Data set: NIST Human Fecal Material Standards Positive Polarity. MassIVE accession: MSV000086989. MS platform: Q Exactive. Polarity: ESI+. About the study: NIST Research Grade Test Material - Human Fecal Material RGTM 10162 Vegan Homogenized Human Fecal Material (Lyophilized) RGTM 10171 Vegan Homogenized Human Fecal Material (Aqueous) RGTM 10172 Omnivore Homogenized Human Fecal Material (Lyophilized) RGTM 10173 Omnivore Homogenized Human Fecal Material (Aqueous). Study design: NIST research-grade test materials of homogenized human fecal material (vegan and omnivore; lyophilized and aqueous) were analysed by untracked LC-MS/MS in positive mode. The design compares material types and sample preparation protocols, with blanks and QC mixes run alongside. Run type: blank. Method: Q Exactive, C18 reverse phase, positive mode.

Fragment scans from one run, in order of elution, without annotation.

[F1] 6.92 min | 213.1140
Ion m/z: 50.9202 88.0759 91.8886 128.0426 129.0480 145.0432 189.9657 192.0202 195.1318 204.7888 213.1140
Height: 2 5 2 2 3 7 2 2 4 2 100

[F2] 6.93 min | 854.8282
Ion m/z: 64.9779 87.0580 90.9770 152.1258 153.8606 174.9535 200.9531 226.9519 231.2280 242.9409 288.2751 310.9288 378.9167 435.8036 446.9027 468.2744
Height: 34 6 10 7 8 100 58 13 7 19 8 37 20 7 10 7

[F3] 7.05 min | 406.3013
Ion m/z: 58.0170 67.0546 95.9604 125.0212 135.0033 190.0096 360.3240 394.8282 406.3019
Height: 4 4 5 7 5 4 15 5 100

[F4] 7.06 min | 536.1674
Ion m/z: 70.0511 73.0472 91.0575 91.8879 94.9645 105.0700 119.0857 121.1012 149.0453 158.9642 167.0558 221.0851 223.0647 223.0769 225.0431 239.0950 262.2521 264.2690 281.0516 281.2956 282.0522 282.2794 283.0311 299.0622 299.3062 300.0625 301.0592 337.9125 344.9773 345.9752 359.0294 372.0907 415.0374 416.0370
Height: 3 28 20 10 3 4 7 3 42 4 35 6 7 3 5 9 4 4 35 13 6 56 7 100 10 23 10 3 16 4 9 3 9 6

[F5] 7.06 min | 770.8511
Ion m/z: 90.9768 102.9684 135.9321 158.9643 180.1653 226.9518 227.9551 280.0959 296.9649 362.9268 412.4832 417.6870 446.1007 683.7552
Height: 59 5 4 59 5 100 6 5 5 16 5 5 5 5

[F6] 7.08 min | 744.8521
Ion m/z: 64.9779 90.9770 91.8891 158.9647 200.9530 201.9568 226.9523 336.9278 404.9145
Height: 52 4 3 5 100 3 5 25 4

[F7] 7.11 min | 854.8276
Ion m/z: 50.0392 64.9778 68.9982 132.8892 151.0549 174.9535 200.9533 242.9407 310.9283 348.1266 378.9161 545.9792
Height: 5 29 5 6 6 100 33 14 26 7 11 6

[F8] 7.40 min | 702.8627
Ion m/z: 54.9281 59.0497 66.9533 90.9769 117.0914 158.9644 226.9520 293.0092 311.3489 348.1130 362.9272 413.2992 459.5526 498.8252 506.3822
Height: 3 9 4 48 6 63 100 5 5 5 15 4 5 4 5

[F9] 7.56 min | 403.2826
Ion m/z: 64.9779 71.9542 76.0229 90.9767 93.1003 97.0649 125.0215 136.1494 137.0964 158.9646 225.9575 261.1841 264.1210 282.2130 327.1357 403.2824
Height: 10 3 3 4 3 3 6 4 3 4 4 3 3 4 3 100

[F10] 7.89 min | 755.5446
Ion m/z: 79.0158 81.0315 87.9371 91.8880 91.9773 109.0264 112.0875 116.0758 122.0342 123.0422 125.0215 135.0114 139.0372 165.0528 182.0557 183.0591 193.1209 194.1866 195.0636 196.0712 209.0791 224.1027 237.1104 245.1520 251.1258 266.1495 279.1913 305.1736 317.7006 347.1834 348.1863 361.1993 375.2513 418.2697 435.2727 675.0082
Height: 4 3 3 11 3 6 4 3 21 9 21 3 6 25 100 10 3 3 93 4 8 8 3 4 11 21 3 4 4 74 16 12 14 5 8 4

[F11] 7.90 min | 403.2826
Ion m/z: 52.9727 65.0601 66.0972 69.9847 90.9770 97.0651 127.1122 129.9505 157.0805 203.9925 242.0842 274.2443 403.2824
Height: 5 6 5 7 10 10 13 6 7 9 7 7 100

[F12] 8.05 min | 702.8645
Ion m/z: 50.9519 59.0496 75.9062 90.9768 104.9330 106.1230 108.8909 158.9644 226.9518 227.9550 265.1488 298.9086 306.7942 362.9268 384.1086 411.6797 643.7565 680.4601
Height: 2 4 3 40 4 4 3 49 100 7 3 4 5 12 3 4 4 4
